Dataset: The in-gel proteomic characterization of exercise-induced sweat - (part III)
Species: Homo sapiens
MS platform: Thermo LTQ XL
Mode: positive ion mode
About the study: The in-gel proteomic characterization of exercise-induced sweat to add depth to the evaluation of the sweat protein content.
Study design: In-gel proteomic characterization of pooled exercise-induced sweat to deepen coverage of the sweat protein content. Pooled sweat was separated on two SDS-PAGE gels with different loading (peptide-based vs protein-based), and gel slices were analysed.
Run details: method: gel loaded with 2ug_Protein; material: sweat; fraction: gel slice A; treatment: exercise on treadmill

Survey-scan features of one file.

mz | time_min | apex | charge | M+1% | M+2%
970.861 | 37.46 | 6.9e4 | - | - | -
604.292 | 37.46 | 6.7e4 | - | - | -
893.417 | 37.46 | 6.3e4 | 1 | 37 | -
971.061 | 37.46 | 4.9e4 | - | - | -
822.380 | 37.46 | 4.9e4 | - | - | -
956.055 | 37.46 | 4.8e4 | - | - | -
961.661 | 37.58 | 1.9e6 | 1 | 7 | -
410.019 | 37.58 | 1.7e6 | 1 | 11 | 16
961.861 | 37.58 | 1.4e6 | 1 | 4 | -
961.260 | 37.58 | 1.3e6 | 1 | 38 | -
1007.461 | 37.58 | 4.7e5 | 1 | 48 | 19
1029.443 | 37.58 | 3.3e5 | 1 | 50 | -
1202.074 | 37.58 | 2.3e5 | - | - | -
797.049 | 37.58 | 2.2e5 | 1 | 25 | 26
405.063 | 37.58 | 1.6e5 | - | - | -
432.001 | 37.58 | 1.3e5 | 1 | 20 | 20
1022.168 | 37.58 | 1.0e5 | 3 | 119 | -
799.023 | 37.58 | 7.1e4 | 1 | 26 | 36
731.390 | 37.58 | 6.1e4 | - | - | -
411.995 | 37.58 | 5.8e4 | - | - | -
461.961 | 37.58 | 5.4e4 | - | - | -
539.976 | 37.58 | 4.8e4 | - | - | -
388.037 | 37.70 | 1.4e6 | 1 | 12 | 17
704.359 | 37.70 | 2.5e5 | - | - | -
909.995 | 37.70 | 2.0e5 | 2 | 55 | -
775.067 | 37.70 | 1.7e5 | 1 | 30 | 29
425.984 | 37.70 | 1.5e5 | 1 | 10 | 16
910.246 | 37.70 | 1.4e5 | - | - | -
370.027 | 37.70 | 1.4e5 | - | - | -
441.956 | 37.70 | 1.2e5 | - | - | -
848.991 | 37.70 | 7.5e4 | - | - | -
819.032 | 37.70 | 6.9e4 | 1 | 33 | -
792.094 | 37.70 | 5.8e4 | 1 | 35 | -
1025.491 | 37.70 | 5.4e4 | - | - | -
762.395 | 37.84 | 7.5e5 | 1 | 11 | -
762.728 | 37.84 | 4.3e5 | - | - | -
763.061 | 37.84 | 1.9e5 | - | - | -
1143.089 | 37.84 | 7.7e4 | - | - | -
991.860 | 37.84 | 7.1e4 | - | - | -
1143.588 | 37.84 | 5.2e4 | - | - | -
